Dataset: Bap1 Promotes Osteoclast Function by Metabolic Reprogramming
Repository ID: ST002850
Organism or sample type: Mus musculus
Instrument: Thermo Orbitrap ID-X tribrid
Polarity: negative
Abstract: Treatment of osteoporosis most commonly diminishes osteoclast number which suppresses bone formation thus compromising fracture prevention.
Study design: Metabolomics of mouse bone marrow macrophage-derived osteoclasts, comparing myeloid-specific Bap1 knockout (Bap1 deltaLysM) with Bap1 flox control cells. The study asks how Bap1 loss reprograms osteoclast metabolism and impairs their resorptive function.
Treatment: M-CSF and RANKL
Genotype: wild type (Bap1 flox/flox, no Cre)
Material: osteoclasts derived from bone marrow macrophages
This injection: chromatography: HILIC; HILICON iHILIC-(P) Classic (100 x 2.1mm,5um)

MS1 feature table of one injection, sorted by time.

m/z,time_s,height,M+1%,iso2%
89.024,224,3.2e4,-,-
166.064,224,2.7e4,-,-
130.086,224,2.7e4,-,-
126.905,224,1.7e4,-,-
123.902,224,1.4e4,-,-
330.069,224,8.9e3,-,-
136.863,224,8.5e3,-,-
201.113,224,5.3e3,-,-
430.196,224,5.3e3,-,-
136.862,224,3.4e3,-,-
245.103,224,2.9e3,-,-
75.763,224,2.7e3,-,-
514.138,224,2.4e3,-,-
257.140,224,2.2e3,-,-
149.046,224,2.1e3,-,-
297.153,224,1.7e3,-,-
267.067,226,3.4e4,-,-
303.046,226,3.4e4,34,-
93.009,226,3.2e4,-,-
267.065,226,2.8e4,-,-
572.129,226,1.5e4,-,-
535.158,226,1.3e4,-,-
144.066,226,7.1e3,-,-
621.315,226,6.4e3,-,-
323.106,226,6.0e3,-,-
96.922,226,5.5e3,-,-
136.034,226,3.8e3,-,-
98.974,226,3.4e3,-,-
75.763,226,2.6e3,-,-
133.052,226,2.6e3,-,-
126.020,226,2.3e3,-,-
132.954,228,1.4e4,-,-
621.323,228,1.0e4,20,-
535.151,228,9.2e3,-,-
274.062,228,8.0e3,-,-
126.031,228,6.7e3,-,-
157.050,228,6.1e3,-,-
506.169,228,6.0e3,-,-
134.074,228,5.5e3,-,-
243.124,228,4.5e3,-,-
371.266,228,4.4e3,-,-
325.032,228,4.3e3,-,-
399.077,228,4.1e3,-,-
585.339,228,3.9e3,-,-
306.045,228,3.7e3,-,-
361.009,228,2.6e3,-,-
268.386,228,2.1e3,-,-
167.046,228,1.5e3,-,-
374.238,229,2.1e4,25,53
297.193,229,8.4e3,-,-
276.059,229,6.4e3,-,-
400.263,229,6.2e3,-,-
506.164,229,5.3e3,-,-
175.061,229,4.0e3,-,-
131.084,229,3.7e3,-,-
267.094,229,3.5e3,-,-
178.064,229,2.9e3,-,-
238.085,229,2.9e3,-,-
343.162,229,2.8e3,-,-
267.042,229,2.7e3,-,-
508.163,229,2.3e3,-,-
267.054,229,2.1e3,-,-
200.951,229,1.9e3,-,-
151.051,229,1.8e3,-,-
824.385,231,3.8e4,32,-
105.019,231,3.3e4,-,-
267.082,231,3.0e4,-,-
581.260,231,2.3e4,-,-
173.496,231,1.5e4,-,-
387.504,231,5.2e3,73,-
582.255,231,4.9e3,-,-
407.243,231,4.4e3,-,-
238.128,231,2.5e3,-,-
213.186,231,2.4e3,-,-
94.925,233,2.7e4,-,-
824.371,233,2.5e4,43,-
609.771,233,1.8e4,49,-
215.033,233,1.4e4,-,-
411.685,233,9.9e3,-,-
497.234,233,9.6e3,39,-
406.177,233,9.2e3,119,-
407.023,233,6.7e3,-,-
137.036,233,6.6e3,-,-
199.038,233,5.4e3,-,-
409.020,233,4.1e3,-,-
215.067,233,3.1e3,-,-
134.061,233,2.7e3,-,-
74.962,233,2.1e3,-,-
172.098,233,2.0e3,-,-
130.957,234,3.5e4,-,-
94.981,234,1.3e4,-,-
609.764,234,1.2e4,77,-
96.977,234,1.2e4,-,-
173.495,234,1.1e4,-,-
158.082,234,4.0e3,-,-
134.036,234,3.8e3,-,-
633.251,234,3.4e3,-,-
297.045,234,3.3e3,-,-
371.046,234,3.1e3,-,-
136.893,234,2.4e3,-,-
